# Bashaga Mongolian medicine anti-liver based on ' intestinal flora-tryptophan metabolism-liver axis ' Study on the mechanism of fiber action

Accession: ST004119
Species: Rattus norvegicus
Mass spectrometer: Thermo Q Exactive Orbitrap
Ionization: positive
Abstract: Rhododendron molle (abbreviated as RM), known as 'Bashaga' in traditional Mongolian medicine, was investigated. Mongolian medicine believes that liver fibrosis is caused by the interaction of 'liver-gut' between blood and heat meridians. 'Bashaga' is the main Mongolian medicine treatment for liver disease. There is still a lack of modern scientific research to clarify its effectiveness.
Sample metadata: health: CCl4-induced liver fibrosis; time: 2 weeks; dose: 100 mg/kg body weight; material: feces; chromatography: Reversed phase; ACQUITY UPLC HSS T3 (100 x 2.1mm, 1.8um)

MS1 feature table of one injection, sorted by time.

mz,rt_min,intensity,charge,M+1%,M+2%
455.315,7.53,1.6e6,1,30,-
326.378,7.53,9.9e5,-,-,-
463.282,7.53,9.3e5,1,31,-
371.294,7.53,7.2e5,-,-,-
195.081,7.53,2.7e5,-,-,-
423.289,7.53,2.0e5,-,-,-
417.336,7.57,2.7e6,1,29,-
540.368,7.57,2.3e6,1,32,-
522.358,7.57,1.1e6,-,-,-
419.352,7.57,7.5e5,-,-,-
441.301,7.57,5.0e5,-,-,-
449.326,7.57,3.9e5,-,-,-
353.247,7.57,3.4e5,-,-,-
563.354,7.57,2.3e5,-,-,-
314.342,7.57,2.0e5,-,-,-
407.331,7.60,1.3e6,1,30,-
496.339,7.60,1.3e6,-,-,-
367.299,7.60,7.3e5,-,-,-
401.287,7.60,6.5e5,-,-,-
473.362,7.60,6.5e5,1,24,-
480.368,7.60,5.2e5,-,-,-
437.305,7.60,5.0e5,-,-,-
184.084,7.60,4.1e5,-,-,-
167.013,7.60,4.0e5,-,-,-
112.520,7.60,3.5e5,-,-,-
466.352,7.60,3.2e5,-,-,-
391.246,7.60,2.7e5,-,-,-
128.951,7.60,2.3e5,-,-,-
466.335,7.64,1.5e6,1,29,-
485.249,7.64,1.2e6,1,22,-
488.317,7.64,9.0e5,1,40,-
197.154,7.64,4.6e5,-,-,-
536.377,7.64,4.6e5,-,-,-
507.231,7.64,3.9e5,-,-,-
307.226,7.64,3.7e5,-,-,-
139.018,7.64,3.6e5,-,-,-
447.311,7.64,3.4e5,-,-,-
271.205,7.64,2.1e5,-,-,-
347.221,7.68,1.2e6,-,-,-
404.283,7.68,6.2e5,-,-,-
333.242,7.68,6.2e5,-,-,-
382.318,7.68,5.2e5,-,-,-
370.189,7.68,4.8e5,-,-,-
410.313,7.68,4.7e5,-,-,-
167.143,7.68,4.7e5,-,-,-
165.091,7.68,4.6e5,-,-,-
171.138,7.68,4.4e5,-,-,-
181.159,7.68,4.3e5,-,-,-
139.112,7.68,4.2e5,-,-,-
153.127,7.68,4.2e5,-,-,-
199.169,7.68,3.6e5,-,-,-
501.302,7.68,3.3e5,-,-,-
125.096,7.68,2.4e5,-,-,-
433.295,7.68,2.0e5,-,-,-
171.993,7.68,2.0e5,-,-,-
345.279,7.68,1.9e5,-,-,-
683.506,7.71,1.1e6,1,40,-
644.421,7.71,9.9e5,1,31,-
497.323,7.71,8.8e5,-,-,-
273.221,7.71,8.1e5,-,-,-
333.204,7.71,7.0e5,-,-,-
185.154,7.71,3.6e5,-,-,-
484.378,7.71,2.4e5,-,-,-
331.263,7.71,2.1e5,-,-,-
446.334,7.71,2.0e5,-,-,-
277.216,7.75,2.4e6,1,19,-
365.320,7.75,7.1e5,1,28,-
122.547,7.75,4.7e5,-,-,-
296.230,7.75,2.0e5,-,-,-
371.259,7.78,1.8e6,1,28,-
459.311,7.78,4.1e5,-,-,-
407.294,7.78,2.9e5,-,-,-
123.041,7.78,2.8e5,-,-,-
386.326,7.78,2.0e5,-,-,-
141.959,7.78,1.9e5,-,-,-
235.169,7.82,1.6e6,1,13,-
169.977,7.82,1.2e6,-,-,-
658.400,7.82,9.4e5,1,32,-
291.195,7.82,5.9e5,-,-,-
289.216,7.82,5.8e5,-,-,-
477.319,7.82,5.1e5,-,-,-
325.237,7.82,4.9e5,-,-,-
309.206,7.82,4.3e5,-,-,-
203.143,7.82,2.9e5,-,-,-
453.299,7.82,2.7e5,-,-,-
125.986,7.82,2.4e5,-,-,-
389.305,7.86,1.8e6,1,24,-
417.336,7.86,1.7e6,1,33,-
385.347,7.86,1.3e6,1,36,-
518.321,7.86,1.2e6,-,-,-
413.341,7.86,1.1e6,-,-,-
300.253,7.86,8.3e5,-,-,-
367.336,7.86,7.2e5,-,-,-
189.127,7.86,7.1e5,-,-,-
411.362,7.86,6.3e5,1,33,-
303.232,7.86,5.1e5,-,-,-
200.228,7.86,5.0e5,-,-,-
405.315,7.86,3.5e5,-,-,-
310.237,7.86,3.2e5,-,-,-
728.406,7.86,3.1e5,1,63,-
